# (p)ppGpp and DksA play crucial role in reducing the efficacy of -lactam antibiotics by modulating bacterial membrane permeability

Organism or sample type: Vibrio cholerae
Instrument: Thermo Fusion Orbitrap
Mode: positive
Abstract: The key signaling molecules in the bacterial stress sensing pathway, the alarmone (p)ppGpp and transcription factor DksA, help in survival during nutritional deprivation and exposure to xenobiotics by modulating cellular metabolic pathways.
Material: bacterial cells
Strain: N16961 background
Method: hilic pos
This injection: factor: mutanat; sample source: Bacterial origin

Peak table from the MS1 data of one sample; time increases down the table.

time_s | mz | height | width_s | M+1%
417 | 418.6757 | 6.5e3 | 30 | -
417 | 217.1071 | 6.0e3 | 108 | -
417 | 284.2948 | 5.6e3 | 35 | -
417 | 276.1959 | 5.3e3 | 41 | -
417 | 112.0758 | 5.3e3 | 19 | -
417 | 116.0166 | 5.1e3 | 50 | -
417 | 386.7408 | 4.3e3 | 19 | -
417 | 123.0846 | 4.2e3 | 16 | -
419 | 289.2738 | 2.0e4 | 128 | -
419 | 210.1700 | 1.6e4 | 225 | -
419 | 304.2482 | 1.4e4 | 55 | -
419 | 297.2399 | 1.2e4 | 60 | -
419 | 101.0598 | 1.0e4 | 229 | -
419 | 384.6964 | 1.0e4 | 27 | -
419 | 302.7507 | 9.7e3 | 12 | -
419 | 382.6989 | 9.6e3 | 28 | -
419 | 260.7609 | 9.4e3 | 25 | -
419 | 364.7330 | 8.2e3 | 25 | -
419 | 336.6908 | 7.8e3 | 23 | -
419 | 283.2246 | 7.7e3 | 50 | -
419 | 274.8265 | 7.3e3 | 21 | -
419 | 151.0965 | 6.9e3 | 53 | -
419 | 246.7841 | 6.6e3 | 25 | -
419 | 334.6935 | 6.2e3 | 21 | -
419 | 199.0391 | 6.2e3 | 16 | -
419 | 215.1254 | 6.2e3 | 50 | -
419 | 520.6294 | 6.1e3 | 28 | -
419 | 109.0761 | 5.8e3 | 46 | -
419 | 104.9924 | 5.8e3 | 39 | -
419 | 252.1806 | 5.6e3 | 58 | -
419 | 318.7196 | 5.5e3 | 18 | -
419 | 307.1904 | 5.1e3 | 20 | -
419 | 158.0965 | 5.0e3 | 48 | -
419 | 228.8180 | 4.4e3 | 25 | -
419 | 200.8939 | 4.3e3 | 16 | -
419 | 83.0857 | 4.2e3 | 37 | -
421 | 174.1601 | 2.4e4 | 39 | -
421 | 273.2425 | 2.3e4 | 266 | -
421 | 391.2844 | 1.1e4 | 266 | -
421 | 310.7640 | 1.1e4 | 27 | -
421 | 169.1336 | 1.0e4 | 30 | -
421 | 262.7581 | 9.4e3 | 21 | -
421 | 175.1329 | 8.5e3 | 87 | -
421 | 199.2057 | 7.6e3 | 57 | -
421 | 137.1325 | 6.7e3 | 66 | -
421 | 187.1264 | 6.0e3 | 21 | -
421 | 282.8397 | 5.9e3 | 18 | -
421 | 316.7274 | 5.8e3 | 28 | -
421 | 251.2047 | 5.8e3 | 53 | -
421 | 195.1228 | 5.8e3 | 23 | -
421 | 255.2432 | 5.8e3 | 35 | -
421 | 338.6881 | 5.6e3 | 23 | -
421 | 366.7307 | 5.5e3 | 21 | -
421 | 334.7903 | 5.4e3 | 16 | -
421 | 402.6681 | 5.2e3 | 14 | -
423 | 464.1432 | 2.8e4 | 58 | -
423 | 324.7404 | 2.4e4 | 21 | -
423 | 326.7379 | 2.0e4 | 12 | -
423 | 242.7948 | 1.8e4 | 16 | -
423 | 400.6705 | 1.3e4 | 28 | -
423 | 424.6968 | 1.3e4 | 12 | -
423 | 398.6730 | 1.2e4 | 11 | -
423 | 244.7920 | 1.2e4 | 34 | -
423 | 562.6271 | 1.1e4 | 5 | -
423 | 328.7357 | 9.3e3 | 12 | -
423 | 139.1482 | 8.1e3 | 92 | -
423 | 205.0859 | 7.4e3 | 105 | -
423 | 374.7438 | 6.3e3 | 11 | -
423 | 570.6796 | 5.5e3 | 23 | -
423 | 384.7024 | 5.2e3 | 11 | -
423 | 180.1595 | 4.9e3 | 19 | -
424 | 250.8078 | 4.9e4 | 11 | -
424 | 846.3085 | 4.4e4 | 7 | -
424 | 289.1412 | 2.5e4 | 12 | -
424 | 252.8055 | 2.3e4 | 11 | -
424 | 867.2377 | 2.0e4 | 7 | -
424 | 588.6513 | 1.4e4 | 11 | -
424 | 380.7069 | 1.4e4 | 12 | -
424 | 382.7047 | 1.2e4 | 12 | -
424 | 786.5656 | 1.2e4 | 9 | -
424 | 526.6504 | 1.2e4 | 11 | -
424 | 426.6943 | 1.1e4 | 12 | -
424 | 586.6534 | 1.0e4 | 12 | -
424 | 724.5655 | 8.0e3 | 9 | -
424 | 628.6048 | 6.3e3 | 11 | -
426 | 306.7743 | 5.5e4 | 11 | -
426 | 231.0993 | 5.1e4 | 12 | 12
426 | 414.7438 | 4.9e4 | 9 | -
426 | 388.7200 | 4.4e4 | 11 | -
426 | 234.8399 | 4.2e4 | 9 | -
426 | 612.6772 | 3.7e4 | 9 | -
426 | 450.7205 | 3.4e4 | 11 | -
426 | 308.7720 | 3.0e4 | 11 | -
426 | 550.6768 | 3.0e4 | 9 | -
426 | 650.6330 | 2.8e4 | 9 | -
426 | 652.6309 | 2.8e4 | 9 | -
426 | 390.7178 | 2.8e4 | 11 | -
426 | 614.6750 | 2.6e4 | 9 | -
426 | 640.6985 | 2.6e4 | 9 | -
426 | 452.7181 | 2.5e4 | 11 | -
426 | 552.6745 | 2.2e4 | 9 | -
426 | 372.7522 | 1.4e4 | 9 | -
426 | 738.6571 | 1.4e4 | 7 | -
426 | 614.6560 | 1.4e4 | 7 | -
426 | 450.7388 | 1.3e4 | 9 | -
426 | 514.7183 | 1.0e4 | 7 | -
426 | 318.7838 | 9.9e3 | 7 | -
426 | 392.7155 | 9.4e3 | 9 | -
426 | 310.7699 | 8.1e3 | 9 | -
426 | 116.8910 | 8.1e3 | 11 | -
426 | 654.6287 | 7.9e3 | 9 | -
426 | 686.6099 | 7.8e3 | 9 | -
426 | 588.6330 | 7.8e3 | 11 | -
426 | 486.6970 | 7.6e3 | 12 | -
426 | 790.5618 | 6.8e3 | 9 | -
426 | 278.9518 | 5.8e3 | 20 | -
428 | 114.8928 | 5.6e4 | 25 | -
428 | 638.7010 | 5.4e4 | 9 | -
428 | 474.7649 | 5.2e4 | 7 | -
428 | 308.8498 | 4.8e4 | 7 | -
428 | 334.8735 | 4.6e4 | 7 | -
428 | 271.1306 | 4.6e4 | 12 | -
428 | 632.7631 | 4.6e4 | 5 | -
428 | 276.8680 | 4.4e4 | 7 | -
428 | 222.8996 | 4.0e4 | 7 | -
428 | 414.8974 | 3.9e4 | 7 | -
428 | 370.7539 | 3.8e4 | 9 | -
428 | 348.7848 | 3.6e4 | 9 | -
428 | 532.8071 | 3.5e4 | 9 | -
428 | 180.8716 | 3.5e4 | 9 | -
428 | 378.7860 | 3.4e4 | 9 | -
428 | 634.7424 | 3.3e4 | 7 | -
428 | 474.7835 | 3.3e4 | 7 | -
428 | 478.7422 | 3.2e4 | 9 | -
428 | 276.8504 | 3.1e4 | 7 | -
428 | 140.9365 | 3.0e4 | 9 | -
428 | 672.6982 | 2.9e4 | 7 | -
428 | 414.7625 | 2.9e4 | 9 | -
428 | 674.6775 | 2.8e4 | 7 | -
428 | 124.9227 | 2.8e4 | 7 | -
428 | 266.8392 | 2.8e4 | 9 | -
428 | 428.7958 | 2.8e4 | 7 | -
428 | 678.6547 | 2.7e4 | 7 | -
428 | 636.7215 | 2.7e4 | 7 | -
428 | 376.8067 | 2.7e4 | 7 | -
428 | 138.9195 | 2.6e4 | 11 | -
428 | 476.7628 | 2.6e4 | 7 | -
428 | 574.7211 | 2.6e4 | 7 | -
428 | 356.8557 | 2.4e4 | 11 | -
428 | 278.8297 | 2.4e4 | 9 | -
428 | 776.6129 | 2.3e4 | 9 | -
428 | 114.8939 | 2.3e4 | 20 | -
428 | 338.8320 | 2.1e4 | 9 | -
428 | 454.8326 | 2.0e4 | 5 | -
428 | 483.0759 | 2.0e4 | 12 | 42
428 | 676.6756 | 2.0e4 | 7 | -
428 | 350.7825 | 1.9e4 | 9 | -
428 | 510.7417 | 1.9e4 | 5 | -
428 | 712.6332 | 1.9e4 | 9 | -
428 | 534.7862 | 1.9e4 | 9 | -
428 | 446.7619 | 1.8e4 | 9 | -
428 | 578.6985 | 1.8e4 | 9 | -
428 | 168.8622 | 1.8e4 | 11 | -
428 | 812.5894 | 1.7e4 | 9 | -
428 | 538.7447 | 1.7e4 | 7 | -
428 | 512.7210 | 1.7e4 | 9 | -
428 | 448.7412 | 1.7e4 | 9 | -
428 | 648.6537 | 1.7e4 | 9 | -
428 | 536.7654 | 1.6e4 | 7 | -
428 | 336.8527 | 1.6e4 | 7 | -
428 | 302.9046 | 1.6e4 | 9 | -
428 | 778.6103 | 1.6e4 | 7 | -
428 | 414.2155 | 1.5e4 | 11 | -
428 | 850.5450 | 1.5e4 | 7 | -
428 | 750.5893 | 1.5e4 | 9 | -
428 | 876.5691 | 1.5e4 | 7 | -
428 | 610.6976 | 1.5e4 | 7 | -
428 | 638.7196 | 1.4e4 | 7 | -
428 | 404.7514 | 1.4e4 | 9 | -
428 | 814.5871 | 1.4e4 | 7 | -
428 | 268.8367 | 1.3e4 | 9 | -
428 | 748.6098 | 1.3e4 | 7 | -
428 | 516.6981 | 1.3e4 | 9 | -
428 | 650.6514 | 1.2e4 | 7 | -
428 | 79.9898 | 1.1e4 | 12 | -
428 | 576.7192 | 1.1e4 | 7 | -
428 | 317.1149 | 1.1e4 | 16 | -
428 | 360.8132 | 1.0e4 | 12 | -
428 | 736.6781 | 1.0e4 | 7 | -
428 | 210.8727 | 9.7e3 | 7 | -
428 | 316.8032 | 9.1e3 | 7 | -
428 | 612.6957 | 9.0e3 | 7 | -
428 | 740.6547 | 9.0e3 | 7 | -
428 | 554.6727 | 8.1e3 | 7 | -
428 | 548.6979 | 7.7e3 | 7 | -
428 | 371.2559 | 6.7e3 | 9 | -
430 | 676.6568 | 4.4e4 | 9 | -
430 | 576.7006 | 4.0e4 | 9 | -
430 | 514.7002 | 2.7e4 | 9 | -
430 | 314.8448 | 2.1e4 | 11 | -
